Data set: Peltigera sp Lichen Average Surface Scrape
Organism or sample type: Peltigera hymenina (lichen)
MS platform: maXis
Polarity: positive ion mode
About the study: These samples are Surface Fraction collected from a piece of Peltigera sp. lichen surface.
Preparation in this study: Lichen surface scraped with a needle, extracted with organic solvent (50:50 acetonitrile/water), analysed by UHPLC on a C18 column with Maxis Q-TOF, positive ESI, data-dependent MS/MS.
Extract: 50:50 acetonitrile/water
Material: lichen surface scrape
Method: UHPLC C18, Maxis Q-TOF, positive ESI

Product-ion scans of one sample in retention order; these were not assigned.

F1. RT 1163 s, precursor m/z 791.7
- ++++ (above 70% of base peak): 791.7
- + (below 10%): 76.6 / 130.0 / 159.0 / 186.4 / 218.9 / 227.0 / 243.1 / 243.9 / 301.2 / 349.2 / 377.3 / 380.3 / 398.2 / 524.4 / 539.4 / 540.4 / 540.5 / 573.5 / 579.4 / 627.8 / 674.9 / 725.3 / 781.1 / 788.6 / 789.5 / 789.7 / 791.4

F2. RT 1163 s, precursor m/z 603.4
- ++++ (above 70% of base peak): 603.4
- ++ (10-30%): 173.1
- + (below 10%): 45.2 / 117.0 / 202.3 / 226.9 / 261.0 / 264.3 / 266.0 / 310.2 / 319.2 / 320.9 / 385.2 / 391.2 / 401.9 / 403.2 / 431.0 / 437.0 / 463.9 / 513.4 / 560.6 / 565.1 / 570.5 / 580.5 / 584.5 / 586.5 / 597.9 / 599.9

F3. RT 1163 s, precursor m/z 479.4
- ++++ (above 70% of base peak): 479.4
- +++ (30-70%): 441.3 / 461.4 / 462.4
- ++ (10-30%): 217.1 / 225.1 / 314.5 / 321.3 / 322.3 / 355.5 / 421.4 / 422.4 / 442.3 / 463.4 / 477.3 / 477.4 / 479.3
- + (below 10%): 78.9 / 128.0 / 159.0 / 198.0 / 281.0 / 340.6 / 343.2 / 347.3 / 382.1 / 405.3 / 439.1

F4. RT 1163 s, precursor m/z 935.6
- ++++ (above 70% of base peak): 935.6
- ++ (10-30%): 227.0 / 657.3
- + (below 10%): 88.8 / 121.0 / 130.0 / 159.0 / 173.1 / 183.1 / 288.1 / 301.1 / 334.0 / 361.2 / 391.9 / 401.9 / 430.9 / 469.2 / 521.5 / 539.2 / 575.4 / 658.3 / 681.3 / 765.1 / 774.5 / 838.8 / 867.5 / 869.9 / 932.9

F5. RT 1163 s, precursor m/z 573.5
- ++++ (above 70% of base peak): 236.1 / 573.4 / 573.5
- ++ (10-30%): 193.1 / 237.1 / 437.2 / 513.4 / 559.5 / 571.5
- + (below 10%): 66.9 / 84.7 / 121.8 / 137.1 / 146.2 / 159.0 / 274.3 / 283.2 / 311.7 / 360.3 / 411.3 / 450.8 / 473.3 / 514.4 / 543.4 / 552.5 / 559.5 / 571.4 / 573.2

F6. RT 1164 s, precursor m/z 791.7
- ++++ (above 70% of base peak): 791.7
- + (below 10%): 68.8 / 133.0 / 226.9 / 252.9 / 295.9 / 301.1 / 306.3 / 315.2 / 377.3 / 379.3 / 381.3 / 427.3 / 455.3 / 537.4 / 541.4 / 566.4 / 634.6 / 674.0 / 676.8 / 723.4 / 737.7 / 748.2 / 788.5 / 789.5 / 789.6 / 789.7 / 789.9

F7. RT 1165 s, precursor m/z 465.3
- ++++ (above 70% of base peak): 465.3
- ++ (10-30%): 227.0
- + (below 10%): 46.0 / 95.1 / 145.9 / 159.1 / 161.1 / 229.5 / 251.6 / 258.1 / 258.2 / 259.0 / 286.8 / 317.3 / 327.2 / 355.3 / 357.1 / 371.8 / 385.4 / 397.2 / 399.3 / 405.3 / 410.2 / 414.1 / 437.4 / 463.3 / 463.3 / 465.2

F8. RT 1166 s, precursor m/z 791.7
- ++++ (above 70% of base peak): 791.7
- + (below 10%): 130.2 / 173.0 / 197.1 / 227.0 / 243.9 / 247.1 / 250.2 / 306.3 / 307.3 / 373.3 / 385.2 / 393.3 / 405.9 / 430.9 / 454.2 / 455.3 / 520.1 / 523.2 / 541.4 / 608.9 / 627.5 / 658.3 / 694.4 / 767.7 / 789.7 / 789.7 / 791.8

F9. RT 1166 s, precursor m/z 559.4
- ++++ (above 70% of base peak): 559.4
- + (below 10%): 73.6 / 173.1 / 203.2 / 233.0 / 260.2 / 294.9 / 298.9 / 350.0 / 352.9 / 358.9 / 373.3 / 383.5 / 391.0 / 426.4 / 483.5 / 501.3 / 540.5 / 541.5 / 544.4 / 544.5 / 557.4 / 557.4 / 557.4 / 557.5 / 559.3 / 559.3 / 559.8

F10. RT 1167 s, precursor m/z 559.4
- ++++ (above 70% of base peak): 559.4
- + (below 10%): 78.9 / 118.0 / 173.1 / 204.2 / 227.0 / 262.1 / 272.1 / 274.7 / 279.2 / 280.1 / 334.0 / 362.9 / 425.0 / 476.2 / 489.6 / 494.3 / 513.4 / 515.5 / 521.4 / 525.8 / 526.3 / 537.5 / 557.4 / 557.4 / 557.5 / 559.1 / 559.5

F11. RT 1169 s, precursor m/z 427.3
- ++++ (above 70% of base peak): 427.3
- ++ (10-30%): 227.0
- + (below 10%): 135.0 / 143.1 / 159.0 / 161.1 / 164.4 / 166.8 / 204.0 / 233.8 / 244.0 / 248.5 / 269.2 / 307.9 / 318.0 / 356.4 / 357.1 / 359.2 / 362.3 / 376.3 / 379.3 / 385.2 / 385.2 / 386.2 / 419.4 / 425.4 / 425.8 / 427.2

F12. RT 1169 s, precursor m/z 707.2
- ++++ (above 70% of base peak): 707.2
- +++ (30-70%): 705.5
- ++ (10-30%): 363.9 / 430.9 / 703.6
- + (below 10%): 81.7 / 141.0 / 159.0 / 169.8 / 246.7 / 288.1 / 303.0 / 339.2 / 362.9 / 363.3 / 415.3 / 429.3 / 431.1 / 431.9 / 432.0 / 439.2 / 448.9 / 458.4 / 516.4 / 673.9 / 703.6 / 705.1 / 705.7
